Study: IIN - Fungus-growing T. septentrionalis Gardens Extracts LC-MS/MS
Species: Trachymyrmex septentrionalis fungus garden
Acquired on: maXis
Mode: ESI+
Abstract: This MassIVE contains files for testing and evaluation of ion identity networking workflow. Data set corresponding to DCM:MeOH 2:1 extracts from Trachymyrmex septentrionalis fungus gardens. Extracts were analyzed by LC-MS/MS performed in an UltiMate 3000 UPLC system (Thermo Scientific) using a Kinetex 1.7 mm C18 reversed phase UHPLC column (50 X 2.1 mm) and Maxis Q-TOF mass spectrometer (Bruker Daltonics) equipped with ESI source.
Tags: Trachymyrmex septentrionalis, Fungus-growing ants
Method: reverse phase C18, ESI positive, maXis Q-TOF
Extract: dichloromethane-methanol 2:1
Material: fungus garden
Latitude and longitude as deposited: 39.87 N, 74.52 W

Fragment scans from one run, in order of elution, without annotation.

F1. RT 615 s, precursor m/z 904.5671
904.5731 57
902.5580 29
902.0787 27
901.5974 44
870.5413 24
869.5675 52
627.2388 30
625.2566 82
610.2808 29
609.2786 25
609.2444 31
607.2603 88
593.2668 45
592.2572 37
591.2569 100
567.2134 27
565.2493 47
505.2155 27

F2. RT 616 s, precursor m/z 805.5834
803.5687 100
772.5872 39
769.5695 47
741.5160 38
738.6674 39
713.5370 43
657.4751 49
656.4443 42
633.4683 37
551.3919 41
512.3345 40
456.9862 42
334.2058 43
311.3022 39
294.2801 39
268.0642 56
234.9914 42
178.0853 42

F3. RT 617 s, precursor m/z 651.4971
651.4933 100
649.4860 16
649.4236 15
648.4399 14
622.0416 15
596.3101 17
540.9889 12
539.2861 13
537.3403 17
527.7495 16
489.1566 14
397.3789 21
373.2356 12
355.1004 14
312.1214 13
312.0770 15
257.1319 12
246.0650 13

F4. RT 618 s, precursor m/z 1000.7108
1000.7195 100
998.7068 25
998.6512 22
997.6724 22
996.6937 26
944.5643 11
720.2481 12
697.2752 11
691.2611 19
660.4362 15
479.5472 12
469.3432 13
429.4621 11
382.3144 11
303.2086 12
217.1043 16
195.0338 14
117.9557 11

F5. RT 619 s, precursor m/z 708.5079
705.5820 6
664.4637 22
663.4560 34
609.4105 10
608.3892 42
607.3941 65
554.3494 5
553.3391 12
552.3301 43
551.3318 100
497.2929 5
496.2700 39
495.2672 100
439.2021 19
383.1487 13
292.0981 5
141.0768 8
135.1194 9

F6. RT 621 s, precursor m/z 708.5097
665.4626 6
664.4551 26
663.4535 57
609.4037 10
608.3942 31
607.3892 87
553.3342 7
552.3297 42
551.3284 100
497.2692 4
496.2700 25
495.2639 92
440.2118 4
439.2001 18
383.1413 3

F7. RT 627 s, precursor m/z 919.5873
919.5945 100
917.6407 20
916.6595 23
915.6750 19
738.5499 13
643.2953 19
643.2660 15
642.3033 44
641.4329 18
641.2995 79
640.2889 40
582.2695 33
581.2881 27
579.2942 13
520.2477 15
493.2577 13
261.1172 18
164.1246 15

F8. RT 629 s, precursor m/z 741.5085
741.5051 100
739.5801 7
738.5701 9
683.5453 8
627.0759 7
575.4375 7
532.4305 7
454.3390 7
441.3826 7
354.9691 7
283.0955 6
277.2021 6
245.1691 8
237.1430 7
215.1024 6
209.0861 6
203.9462 6
133.1018 8

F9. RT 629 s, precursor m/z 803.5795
801.5837 85
657.6261 57
597.4506 67
525.3573 100
503.3694 93
476.3362 56
381.2738 83
377.2919 57
359.1914 64
353.1828 71
337.2307 60
273.1175 86
243.0214 77
219.0491 59
139.1100 58
138.1061 68
135.0773 76
133.0411 59

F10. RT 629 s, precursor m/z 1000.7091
998.6729 100
827.4768 69
826.5787 86
761.5349 74
587.2545 70
554.1839 81
467.3537 66
447.1752 67
392.1460 71
360.1414 75
359.2563 76
335.1154 75
289.1294 67
267.1967 66
233.1139 97
223.0671 84
173.0823 81
127.0746 90

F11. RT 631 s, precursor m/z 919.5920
919.6012 60
917.6564 24
917.5479 11
916.6773 12
915.6723 25
914.7125 9
852.6406 11
645.2291 39
642.3108 10
641.3784 11
641.3011 23
640.2853 36
609.2647 10
581.2734 24
570.2061 13
569.2159 100
505.2951 11
323.2130 10

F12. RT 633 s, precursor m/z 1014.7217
1014.7247 100
1012.7372 11
1012.6801 17
1012.6214 6
1011.6981 7
620.5337 6
540.2641 6
498.1427 6
438.2609 6
406.1735 7
404.1709 6
389.1648 6
388.2584 6
343.1710 8
342.1725 6
329.2489 7
323.1615 6
172.0349 6

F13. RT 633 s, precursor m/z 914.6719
914.6683 100
912.6426 33
912.5396 11
911.6168 8
911.5358 27
699.4770 9
634.2454 11
633.2271 32
601.2112 8
574.3529 8
559.2324 14
558.2199 53
557.2149 73
447.3251 8
329.0851 9
309.0892 10
185.1340 8
132.9919 8

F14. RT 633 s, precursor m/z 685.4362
685.4316 100
683.5175 10
649.4394 7
617.4991 10
616.4978 37
616.4370 6
615.4916 73
590.4411 6
561.2568 6
443.3771 7
341.2513 9
337.1628 6
329.1636 9
251.2009 6
249.2643 8
235.1184 7
206.1225 6
177.1431 6

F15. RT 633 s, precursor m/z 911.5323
911.5252 21
909.6788 10
909.6252 12
909.5745 23
908.6940 9
851.6668 7
634.2476 38
634.1790 8
633.2298 46
632.2539 9
602.2089 9
589.2510 10
559.2200 8
558.2239 24
557.2118 100
333.2178 8
190.0911 8
111.0809 9

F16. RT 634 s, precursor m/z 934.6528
932.7108 7
932.6465 8
931.6948 4
931.6409 6
919.5569 5
868.6808 13
867.7683 5
867.6720 39
867.6062 7
866.6696 100
865.6093 6
659.2135 4
579.2748 5
520.2991 5
388.1550 5
282.0967 5
134.9988 5
109.1035 5

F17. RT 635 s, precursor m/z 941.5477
939.6721 22
923.5407 16
891.5046 17
813.5336 25
663.2791 32
645.2726 16
644.2767 24
643.2567 26
631.2614 16
626.2549 25
603.2646 17
599.4190 17
588.2711 26
587.2592 100
558.2298 33
553.2285 16
509.2350 20
311.1172 40

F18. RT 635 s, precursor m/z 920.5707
920.5706 100
918.6961 32
917.6549 40
902.5668 57
901.5499 35
866.6954 27
642.2994 58
641.2982 67
622.2873 27
591.2619 30
578.2805 26
564.2713 26
563.2592 55
537.2407 28
535.2715 37
506.2750 39
477.2737 29
311.1107 33

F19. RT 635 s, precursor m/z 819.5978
817.5911 99
816.5429 53
758.5713 58
708.4645 76
707.4758 100
707.4366 49
662.1122 69
661.4592 58
598.4964 52
577.3378 55
561.4113 72
503.3935 59
467.3525 53
395.2512 53
327.1512 47
289.1812 66
251.0730 47
149.1388 57

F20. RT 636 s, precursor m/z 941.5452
941.5394 100
939.7045 25
939.1523 27
923.5072 46
868.6715 25
866.5027 38
645.2922 23
644.2468 43
643.2552 44
588.2656 35
587.2584 83
585.2579 44
559.2244 23
558.2284 47
514.2377 24
499.2087 23
177.1248 27
135.1173 23

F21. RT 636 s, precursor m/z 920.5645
920.5704 100
918.6473 59
917.6296 51
902.5687 28
901.5562 40
641.2984 93
640.2887 28
622.2822 49
591.2692 30
579.2861 46
578.2942 65
569.2144 36
563.2604 50
535.2731 29
494.2690 28
476.2575 30
311.1149 33
293.1012 45

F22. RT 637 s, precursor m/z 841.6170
839.6642 49
825.6096 27
782.5882 39
763.5854 29
682.6271 61
680.4966 64
665.6288 36
664.6176 100
646.6014 47
622.4796 27
557.3568 30
486.3602 46
298.2811 47
280.2643 75
262.2509 49
209.0781 36
195.0750 30
135.1134 31

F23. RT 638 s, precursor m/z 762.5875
762.5870 100
738.9336 17
701.5581 18
695.5986 52
694.5936 60
678.5131 19
651.4495 18
644.4945 22
622.4775 19
621.4942 27
606.4773 23
437.1988 18
365.1835 17
319.2346 16
255.1658 17
220.1318 17
164.0115 24
102.1281 17

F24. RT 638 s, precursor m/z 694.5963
694.5968 100
692.5582 14
691.5901 9
674.6738 9
559.3080 13
559.0509 10
462.4838 12
419.2005 9
359.2058 10
342.1363 11
341.2993 12
340.2679 12
331.0765 14
297.1266 9
295.0898 10
209.0849 9
201.1571 12
181.0854 10

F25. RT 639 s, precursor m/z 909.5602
907.7113 40
907.6556 26
854.6642 20
843.5626 18
687.4773 19
651.4133 19
631.2358 21
628.2458 18
593.2701 19
557.2159 30
556.2449 30
555.2358 61
539.2460 100
469.3966 18
469.3640 19
343.1632 20
239.2392 18
217.1083 19

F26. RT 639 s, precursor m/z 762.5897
762.5963 100
694.6000 65
651.4240 15
621.4803 15
539.3386 16
492.3418 29
420.2534 14
411.3099 14
307.1282 14
237.2130 14
219.0573 13
216.1490 16
157.1292 18
132.9888 14
130.0880 18
127.0766 20
120.9835 15
101.0737 15

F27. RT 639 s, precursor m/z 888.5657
888.5649 100
886.6635 29
886.5474 14
885.6892 24
880.0309 15
683.6282 14
665.6194 17
664.6144 60
611.2460 14
610.2607 16
594.2760 35
593.2712 73
592.2646 23
575.2686 15
533.2712 24
471.3079 16
281.2660 13
226.9458 15

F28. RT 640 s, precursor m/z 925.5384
925.5424 100
923.7241 28
923.6791 29
923.6290 29
923.5339 93
922.6422 52
921.7082 40
921.6196 51
867.6830 29
866.6701 53
615.2081 31
598.2214 44
597.2465 37
587.2284 31
571.2571 34
553.2210 40
527.1897 30
511.2094 47

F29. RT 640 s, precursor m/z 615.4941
615.4899 100
613.2892 8
567.3910 6
542.2142 11
540.2528 11
479.1468 5
338.2687 9
337.2777 16
335.0076 13
319.2206 9
317.1480 11
275.1733 13
273.1938 12
246.1969 16
198.9599 21
197.1191 9
191.1725 12
121.1039 21

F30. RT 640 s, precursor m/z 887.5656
887.5728 100
885.6545 56
883.6235 29
883.4709 22
817.3331 26
682.6287 34
665.6348 38
664.6243 72
643.4982 22
609.2684 22
593.2807 64
592.2608 60
573.4767 26
533.2639 43
282.2510 23
269.0572 24
262.2559 27
158.9728 28

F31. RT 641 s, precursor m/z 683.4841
681.5188 15
670.5762 13
656.9913 15
638.3497 11
635.4581 9
617.4981 9
616.5004 42
615.4905 100
607.3912 12
598.1865 9
591.2501 9
563.3654 16
545.2625 10
426.1310 11
389.2271 10
161.1330 17
147.1096 12
147.0450 13

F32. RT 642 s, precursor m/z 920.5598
920.5507 18
918.7181 16
918.6611 14
918.5521 11
678.3104 30
677.2905 24
659.2781 15
622.2875 16
609.2694 13
592.2604 64
591.2599 100
591.1495 11
563.2622 14
559.2284 18
536.2457 16
535.2336 20
531.2348 25
247.0941 16

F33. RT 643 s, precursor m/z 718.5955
718.6015 100
716.5859 6
716.4696 4
699.5728 6
698.5698 7
592.3611 4
580.3271 4
551.5059 4
381.2239 4
378.3144 5
366.1797 4
337.1680 4
331.1879 7
213.0400 5
209.0221 4
173.0796 4
161.0163 4
147.0126 5

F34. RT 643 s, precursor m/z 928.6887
926.6811 100
926.6005 51
926.5548 51
925.6819 44
925.5657 87
924.5408 50
915.6647 41
869.7290 41
869.6684 42
867.7027 53
843.6293 57
757.5499 40
495.3682 43
355.1652 47
325.1421 43
323.0837 41
164.1597 41
123.0414 42

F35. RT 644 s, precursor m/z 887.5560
887.5600 100
885.6498 51
885.4418 23
884.7013 25
883.3970 20
682.6308 23
665.6342 16
664.6173 28
655.4987 16
646.6005 18
611.2451 30
609.2719 54
594.2834 29
593.2635 51
533.2578 33
469.3230 16
315.1510 19
163.1140 23

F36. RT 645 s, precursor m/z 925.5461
925.5436 100
923.5407 18
908.5106 19
907.5458 23
907.5085 15
816.5417 16
657.2584 20
628.2835 22
627.2601 23
598.2712 15
597.2430 22
584.2725 16
569.2411 30
569.2036 24
555.2316 18
543.2343 16
542.2342 23
542.1872 15

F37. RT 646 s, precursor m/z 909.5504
909.5611 100
906.5805 40
905.5505 28
633.2394 31
631.2646 35
608.2947 22
599.2334 21
589.2297 30
557.2354 28
557.2090 38
556.2373 30
555.2313 62
540.2737 18
539.2362 52
537.2450 21
522.2592 32
521.2509 41
520.2440 37

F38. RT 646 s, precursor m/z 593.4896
573.5396 7
553.4662 12
533.2608 7
423.3504 6
423.3037 6
340.3281 4
335.1913 9
317.1995 6
316.2043 18
315.7408 6
315.1939 100
310.3127 7
219.1665 5
218.1641 9
217.9842 6
186.9909 5
115.9598 8
95.0897 6

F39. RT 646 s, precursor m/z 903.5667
903.5592 100
887.5686 15
886.5594 18
885.5577 15
635.2848 13
607.2910 21
606.2833 72
593.2763 7
575.2684 11
548.2744 9
547.2698 8
533.2576 7
521.2488 24
520.2438 72
519.2394 26
505.2222 12
492.2587 30
460.2248 20

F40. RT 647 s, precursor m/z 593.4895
591.3403 5
575.4364 7
567.8587 6
553.4576 5
546.3312 5
533.2534 10
455.1736 7
418.0097 5
343.0251 12
317.1869 7
316.1980 32
315.1931 100
315.1529 7
285.1053 6
259.0313 5
245.0376 7
223.1193 6
177.0316 8

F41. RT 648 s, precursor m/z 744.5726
744.5771 3
742.5872 5
698.5616 3
678.5873 8
677.5859 30
676.7350 3
676.5843 100
605.1038 3
547.4753 3
519.4438 3
371.0089 3
319.2574 3
315.1940 3
261.1473 3
232.9053 4
227.0724 4
173.0772 3
119.9600 3

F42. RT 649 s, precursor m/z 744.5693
699.5727 3
698.5817 5
679.5906 2
678.5850 10
677.5895 41
676.5851 100
676.4668 2
636.4618 3
526.3528 3
447.2434 3
445.3440 3
426.2888 2
423.3626 2
359.0338 2
349.2083 2
293.1337 2
259.1810 2

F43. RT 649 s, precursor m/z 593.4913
590.0213 7
459.2679 7
457.1856 5
415.3095 4
386.1954 5
335.1854 8
328.1939 5
316.1967 25
315.1905 100
313.3415 4
313.1818 4
276.2740 5
258.9437 7
223.0617 10
205.1519 5
181.0908 5
144.9362 10
134.0184 7

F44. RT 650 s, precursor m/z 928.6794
928.6800 100
926.6808 14
926.5477 21
925.6952 6
925.5380 25
908.5447 8
907.5590 6
869.6537 6
868.6614 12
816.5446 7
684.2870 6
683.2814 15
628.2651 8
627.2575 6
597.2548 7
542.2374 11
539.2478 9
362.1635 8

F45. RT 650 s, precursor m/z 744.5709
741.2678 3
729.6246 2
703.5673 3
699.5504 3
698.5714 4
678.5986 12
677.5895 43
676.7568 3
676.7097 3
676.5894 100
599.5120 2
463.3510 3
457.3567 3
411.1981 3
335.2307 3
319.2270 3
299.1995 2
169.0468 2

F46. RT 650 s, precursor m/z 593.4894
593.4980 21
591.3698 6
590.4023 9
553.0359 6
545.2234 10
509.1967 8
505.4657 8
447.2473 6
327.1672 7
317.2107 14
316.2137 9
316.1907 13
315.1958 100
261.2329 7
195.0989 6
142.9393 18
132.0790 7
121.1051 9

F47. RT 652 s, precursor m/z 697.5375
697.5337 32
676.5720 14
636.5136 16
629.5156 18
595.4607 15
517.3965 13
490.2716 14
420.2508 15
419.2458 31
335.2257 19
319.1690 19
318.1796 15
317.1722 100
240.1233 22
239.1207 59
203.1047 27
151.0750 13
127.0866 20

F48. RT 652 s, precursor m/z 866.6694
866.6680 100
864.6400 28
863.6476 33
832.6204 11
832.5789 8
831.6046 33
827.5308 14
797.6081 8
796.5668 8
733.6350 11
677.6013 10
667.5112 8
559.1473 9
418.2539 9
283.1250 8
220.1040 8
178.1518 8
165.0945 10

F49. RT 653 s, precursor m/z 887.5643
887.5760 100
885.6564 24
885.5576 50
884.7067 16
826.6419 13
820.6589 15
594.2572 14
593.3133 24
593.2305 14
561.2569 13
529.3658 13
468.3712 12
372.3155 13
292.9632 14
283.1671 15
279.2203 14
235.1656 14
175.0307 14

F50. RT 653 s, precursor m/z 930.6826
930.6930 30
928.6821 100
928.5812 11
928.5303 13
927.6750 23
927.5457 9
926.6833 10
926.5875 8
909.6704 15
843.6049 9
801.5697 14
799.6003 8
685.3141 12
684.2867 34
683.2993 10
629.2777 8
523.2183 9
247.1245 14

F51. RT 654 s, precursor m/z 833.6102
833.6104 100
831.5899 29
763.6117 8
665.5792 7
633.5042 7
539.3241 10
525.1508 7
453.3315 8
301.2377 7
285.0946 7
267.0912 30
267.0405 7
249.0695 9
237.0827 10
223.0906 7
202.0782 8
173.0722 9
158.9553 7

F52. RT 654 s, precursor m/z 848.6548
848.6542 100
845.6235 5
830.6488 4
779.5544 6
710.3983 4
683.5096 5
677.5195 5
601.4671 6
542.9547 5
498.2362 5
462.2853 5
395.1412 5
372.2923 5
369.1955 7
321.2077 4
239.0945 5
201.1650 5
176.9288 5

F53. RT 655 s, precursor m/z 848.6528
848.6573 100
846.5964 7
845.6207 4
845.5715 4
803.5421 4
721.6063 4
720.6133 4
524.3548 4
508.9932 4
489.3723 4
437.1487 5
424.2888 5
359.0398 5
351.2063 6
223.0732 4
217.2001 4
169.0877 3
123.1190 5

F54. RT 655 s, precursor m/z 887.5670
887.5649 100
885.5507 12
720.5963 12
664.5710 8
610.2501 6
609.2679 12
603.1019 7
595.4617 13
593.2677 12
592.2690 11
578.2900 6
533.2701 6
482.9972 6
407.1819 8
295.2417 7
239.2298 8
217.1040 6
117.0920 8

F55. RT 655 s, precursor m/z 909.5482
909.5432 100
907.5984 26
907.5293 13
872.5987 16
844.5728 12
632.2714 14
593.2485 12
556.2303 12
555.2125 13
540.2437 13
539.2296 18
537.2340 13
520.2361 14
518.4064 12
478.2755 11
475.2226 12
461.2182 12
301.0857 12

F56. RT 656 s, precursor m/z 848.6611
848.6623 100
846.6516 5
845.7070 3
845.6100 9
844.6119 4
721.6177 3
684.6679 3
664.5750 3
482.3107 4
461.2688 4
413.0529 3
399.0248 3
369.2468 3
351.1967 4
334.2569 3
226.9560 3
170.0376 3
101.1252 5

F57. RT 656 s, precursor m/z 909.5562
909.5464 100
907.5266 18
906.5663 15
905.5989 8
905.5536 10
849.6797 11
633.2559 8
631.2350 8
608.2781 8
556.2316 9
540.2485 17
539.2450 14
539.1904 12
533.2542 9
478.2614 9
453.2129 10
331.2225 11
288.9977 8

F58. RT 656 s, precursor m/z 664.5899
664.5825 100
661.5229 7
619.3887 5
595.2765 4
581.3990 5
579.4962 6
574.4199 9
557.9578 6
457.1491 6
450.0359 5
437.0253 7
379.2694 5
263.0369 6
245.0400 9
227.9165 7
225.1109 15
209.1922 5
136.0645 9

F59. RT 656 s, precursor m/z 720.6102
718.6138 100
718.5626 36
717.5708 38
717.3969 40
665.6075 42
438.3313 48
412.9884 56
399.3681 34
397.3877 42
338.2732 48
319.9542 57
293.2130 37
237.1528 52
207.0363 34
204.1205 40
185.1259 65
184.9813 50
163.1167 40

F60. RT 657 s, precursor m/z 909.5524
909.5534 100
907.6747 5
907.5214 10
905.5809 5
849.6351 4
848.6317 4
842.6513 5
631.2473 7
583.2605 5
577.2703 5
557.2106 5
556.2437 4
555.2340 10
540.2477 9
539.2435 14
441.2628 5
226.9597 4
133.9956 6

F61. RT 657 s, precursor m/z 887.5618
887.5699 100
885.7339 2
885.6691 3
885.5483 3
827.5582 2
823.6012 2
720.6348 2
720.5988 2
609.2911 2
608.2642 2
594.2927 3
593.2686 6
575.3246 2
575.2809 2
559.4498 2
547.2817 2
533.2514 2
517.3943 2

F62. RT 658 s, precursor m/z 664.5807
664.5902 100
662.4484 12
633.3711 10
621.0013 11
617.4569 10
534.4821 7
530.9225 11
528.4935 15
491.2582 18
485.3683 9
441.3385 10
423.0371 10
402.2985 9
399.2483 15
263.0414 11
218.0950 15
191.1135 9
136.0629 21

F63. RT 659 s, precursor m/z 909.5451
909.5453 100
907.5131 27
663.2996 18
634.2069 21
633.2499 34
633.2075 29
631.2448 18
631.1952 10
630.2371 11
615.2493 11
576.2252 11
556.2357 11
555.2234 18
547.7418 10
540.2498 10
539.2776 12
539.2228 32
537.2133 12

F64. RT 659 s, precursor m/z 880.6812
880.6880 100
878.6462 6
877.8067 6
877.6326 11
877.4951 9
865.5065 6
861.6310 6
747.5486 7
717.5132 6
657.5854 9
586.4070 7
581.4623 6
309.2863 6
300.8809 7
232.9091 7
226.9527 7
175.0373 7
123.0399 8

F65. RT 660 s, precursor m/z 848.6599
848.6558 100
846.6840 14
846.6394 37
845.6399 10
844.6797 15
844.6440 9
727.5856 8
715.5240 10
711.6343 10
603.4779 8
398.3135 8
396.4438 8
361.0600 8
297.1112 9
269.1335 11
269.0964 9
209.0954 8
197.0582 9

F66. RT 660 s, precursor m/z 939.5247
939.5288 52
836.5260 21
835.5099 37
814.5310 65
813.5416 100
662.2233 19
661.2278 26
659.2169 19
617.2338 19
573.2142 23
557.2162 18
537.2339 17
536.2308 39
535.2309 56
529.2239 21
513.2277 48
491.2344 21
217.1085 26

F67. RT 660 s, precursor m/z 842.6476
842.6508 100
840.6335 18
799.5462 6
731.5707 8
730.5004 7
711.5889 6
643.5902 6
575.2791 8
552.4092 8
528.2910 6
503.5003 7
477.3198 6
389.1972 8
373.2320 6
256.0713 8
172.9680 10
150.1349 8
97.1004 6

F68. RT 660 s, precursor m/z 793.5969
793.5934 100
791.6600 17
791.5758 12
789.6427 11
746.9520 11
723.6090 12
690.5187 10
629.4941 9
599.5079 11
557.2001 12
514.3537 21
513.3615 60
469.4082 11
465.2694 11
347.0911 12
206.9945 10
195.1049 17
109.1010 12

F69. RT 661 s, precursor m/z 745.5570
745.5565 100
743.5683 7
741.6315 4
676.5802 5
635.4478 7
634.4598 3
634.4189 4
633.4341 14
566.4140 4
467.3036 3
374.1869 3
349.2086 3
293.2111 5
264.8393 3
232.8964 3
220.1741 4
185.1379 4
164.9239 4

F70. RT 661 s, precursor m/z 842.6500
842.6439 100
840.6379 18
839.6102 8
825.6233 8
795.4506 7
771.6221 6
730.5416 10
706.5422 6
423.3738 8
404.2338 6
337.2015 7
283.0575 6
280.0404 7
218.9807 6
191.1793 6
177.0940 10
116.1064 9
115.9656 8

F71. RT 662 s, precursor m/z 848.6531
846.6742 70
846.6297 100
845.6865 32
845.5873 45
844.5388 32
812.6761 27
798.1799 33
778.5480 33
735.5132 39
734.5015 31
708.6288 24
676.4885 36
551.9854 33
482.3076 29
313.2642 27
240.9975 29
229.1395 29
173.0750 28

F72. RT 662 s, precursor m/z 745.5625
679.6288 43
677.5855 55
676.5869 78
659.2401 61
633.4234 100
522.2958 86
521.3086 69
489.3046 53
463.3508 45
448.3248 40
337.2303 40
319.2238 41
318.1861 55
317.1945 42
314.1850 49
278.2472 50
275.0788 46
158.9576 53

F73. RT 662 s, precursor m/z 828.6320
828.6398 100
735.2593 14
694.5712 15
693.5759 15
657.5085 13
637.5111 14
575.4377 13
499.3466 12
473.3751 13
392.2880 25
391.2856 99
263.2550 13
226.9509 15
223.1916 18
223.1701 13
222.1731 13
194.1254 13
138.0527 12

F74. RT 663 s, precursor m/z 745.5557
745.5539 100
725.4671 9
676.5743 8
634.4202 14
633.4276 19
616.4937 8
524.2994 11
505.3035 9
457.4088 9
391.1582 8
350.1933 8
322.0359 11
281.2724 10
273.1307 8
208.0579 8
175.1405 10
167.0918 10
164.9178 9
